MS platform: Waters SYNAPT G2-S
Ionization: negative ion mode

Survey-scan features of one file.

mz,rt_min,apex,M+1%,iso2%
922.486,9.28,1.9e3,-,-
480.286,9.28,1.6e3,-,-
1181.798,9.28,1.5e3,-,-
967.536,9.28,1.2e3,-,-
1178.782,9.28,9.9e2,-,-
583.197,9.28,9.0e2,-,-
864.431,9.28,8.4e2,-,-
743.483,9.28,7.5e2,-,-
928.525,9.28,7.0e2,-,-
600.199,9.28,6.1e2,-,-
964.507,9.28,5.5e2,-,-
849.475,9.28,4.8e2,-,-
736.490,9.28,4.6e2,-,-
869.421,9.28,3.7e2,-,-
883.442,9.30,2.7e3,48,-
901.560,9.30,1.5e3,-,-
818.553,9.30,1.3e3,-,-
281.248,9.30,1.3e3,-,-
744.482,9.30,7.5e2,-,-
288.619,9.30,7.3e2,-,-
899.435,9.30,7.0e2,-,-
801.401,9.32,2.4e3,43,-
489.212,9.32,1.9e3,-,-
735.413,9.32,1.4e3,-,-
551.258,9.32,1.3e3,-,-
715.359,9.32,1.1e3,-,-
561.143,9.32,8.2e2,-,-
335.223,9.32,5.6e2,-,-
242.072,9.32,5.0e2,-,-
562.313,9.34,3.8e3,-,-
502.291,9.34,2.5e3,-,-
774.534,9.34,1.2e3,-,-
864.570,9.34,8.7e2,-,-
626.858,9.34,7.4e2,-,-
968.539,9.34,6.3e2,-,-
337.184,9.34,5.9e2,-,-
200.080,9.34,4.7e2,-,-
591.371,9.36,2.1e3,30,-
805.373,9.36,2.0e3,-,-
896.471,9.36,1.5e3,-,-
820.391,9.36,1.2e3,-,-
629.327,9.36,1.1e3,-,-
707.338,9.36,7.9e2,-,-
376.176,9.36,6.8e2,-,-
866.459,9.36,6.7e2,-,-
925.493,9.36,6.3e2,-,-
605.387,9.38,3.7e3,33,-
749.349,9.38,2.6e3,45,-
431.116,9.38,2.4e3,33,-
763.365,9.38,2.2e3,47,-
391.124,9.38,1.7e3,33,-
686.327,9.38,1.4e3,-,-
367.215,9.38,1.4e3,-,-
1097.759,9.38,1.1e3,58,-
1074.772,9.38,9.0e2,-,-
982.518,9.38,6.6e2,-,-
1077.693,9.38,6.6e2,-,-
857.388,9.38,4.9e2,-,-
778.556,9.40,2.6e3,-,-
881.425,9.40,1.9e3,60,-
249.079,9.40,1.6e3,-,-
1100.782,9.40,1.1e3,-,-
559.302,9.40,1.1e3,-,-
638.330,9.40,8.6e2,-,-
919.547,9.40,6.6e2,-,-
403.211,9.40,5.8e2,-,-
773.376,9.40,5.6e2,-,-
807.579,9.40,4.9e2,-,-
495.161,9.40,4.8e2,-,-
832.594,9.42,3.2e3,-,-
819.390,9.42,2.4e3,-,-
662.329,9.42,2.1e3,-,-
1076.785,9.42,1.4e3,57,-
820.563,9.42,1.0e3,-,-
891.468,9.42,9.3e2,-,-
943.475,9.42,7.7e2,-,-
425.107,9.42,7.4e2,-,-
1110.770,9.42,6.1e2,-,-
1046.745,9.42,5.5e2,-,-
715.367,9.42,5.2e2,-,-
1071.742,9.42,4.8e2,-,-
1102.706,9.42,4.5e2,-,-
248.581,9.43,2.9e3,-,-
1082.740,9.43,2.1e3,84,55
183.012,9.43,1.3e3,-,-
639.371,9.43,1.1e3,37,-
489.275,9.43,1.0e3,-,-
1076.688,9.43,7.8e2,-,-
811.384,9.43,7.8e2,-,-
810.525,9.43,5.8e2,-,-
688.489,9.43,5.6e2,-,-
925.484,9.43,4.9e2,-,-
393.171,9.45,2.8e3,23,-
866.436,9.45,1.4e3,-,-
757.374,9.45,1.3e3,-,-
897.419,9.45,1.1e3,-,-
341.188,9.45,8.9e2,-,-
497.165,9.45,8.5e2,-,-
577.274,9.45,7.6e2,-,-
851.416,9.45,7.3e2,-,-
1076.695,9.45,7.2e2,-,-
867.412,9.45,5.7e2,-,-
781.412,9.45,5.6e2,-,-
249.580,9.45,5.0e2,-,-
457.234,9.45,4.3e2,-,-
841.395,9.47,3.7e3,43,-
855.410,9.47,2.4e3,-,-
791.394,9.47,2.0e3,39,-
954.595,9.47,1.1e3,-,-
216.854,9.47,1.0e3,-,-
409.235,9.47,1.0e3,-,-
465.100,9.47,8.6e2,-,-
411.240,9.47,8.5e2,-,-
859.404,9.47,7.0e2,-,-
192.082,9.47,6.2e2,-,-
729.376,9.47,5.9e2,-,-
1108.755,9.47,4.5e2,-,-
873.500,9.47,4.2e2,-,-
194.905,9.47,4.2e2,-,-
518.248,9.48,2.4e3,-,-
656.318,9.48,1.7e3,-,-
349.201,9.48,9.7e2,-,-
872.462,9.48,8.9e2,-,-
349.158,9.48,5.3e2,-,-
840.571,9.48,4.6e2,-,-
756.550,9.48,4.5e2,-,-
787.385,9.50,1.7e3,47,-
535.302,9.50,1.3e3,-,-
879.411,9.50,8.2e2,-,-
253.217,9.50,7.6e2,-,-
865.573,9.50,4.8e2,-,-
865.431,9.52,3.1e3,-,-
655.344,9.52,1.6e3,39,-
610.243,9.52,1.6e3,-,-
856.416,9.52,1.2e3,-,-
438.263,9.52,1.1e3,-,-
796.578,9.52,8.6e2,-,-
849.474,9.52,5.5e2,-,-
459.230,9.55,2.3e3,-,-
638.329,9.55,1.9e3,-,-
783.391,9.55,1.9e3,36,-
903.519,9.55,1.7e3,-,-
745.375,9.55,1.6e3,44,-
795.387,9.55,1.3e3,-,-
799.386,9.55,1.0e3,-,-
755.357,9.55,9.1e2,-,-
819.573,9.55,5.4e2,-,-
840.419,9.55,5.4e2,-,-
940.509,9.55,4.8e2,-,-
727.365,9.57,3.1e3,39,-
743.360,9.57,1.3e3,-,-
414.267,9.57,8.8e2,-,-
775.528,9.57,8.5e2,-,-
995.495,9.57,5.5e2,-,-
711.370,9.58,3.6e3,37,-
636.312,9.58,1.6e3,-,-
433.235,9.58,1.5e3,-,-
867.445,9.58,1.4e3,-,-
650.329,9.58,1.2e3,-,-
797.404,9.58,8.6e2,59,-
813.398,9.58,7.7e2,-,-
462.203,9.58,6.7e2,-,-
688.340,9.58,5.9e2,-,-
376.252,9.58,4.7e2,-,-
935.537,9.58,4.2e2,-,-
572.297,9.60,3.0e3,30,-
317.212,9.60,2.9e3,-,-
864.424,9.60,1.3e3,-,-
839.415,9.60,1.2e3,-,-
785.370,9.60,8.5e2,-,-
892.525,9.60,7.1e2,-,-
823.528,9.60,6.3e2,-,-
928.526,9.60,5.1e2,-,-
1067.604,9.62,2.4e3,72,-
841.431,9.62,1.3e3,-,-
747.372,9.62,9.7e2,45,-
671.337,9.62,9.0e2,-,-
725.347,9.62,8.9e2,-,-
845.402,9.62,7.4e2,-,-
795.390,9.63,2.1e3,38,-
433.214,9.63,2.0e3,-,-
823.385,9.63,1.7e3,54,-
833.404,9.63,1.5e3,62,-
878.505,9.63,9.4e2,83,-
700.339,9.63,6.9e2,-,-
782.376,9.63,5.4e2,-,-
834.527,9.65,2.8e3,-,-
467.277,9.65,1.9e3,-,-
837.401,9.65,1.8e3,53,-
844.512,9.65,1.5e3,-,-
597.305,9.65,6.0e2,-,-
580.287,9.67,2.9e3,39,-
1043.606,9.67,2.1e3,74,-
757.376,9.67,2.0e3,41,-
435.251,9.67,1.9e3,-,-
608.319,9.67,1.7e3,-,-
497.287,9.67,1.5e3,-,-
835.419,9.67,1.1e3,-,-
814.533,9.67,9.4e2,-,-
112.986,9.67,8.8e2,-,-
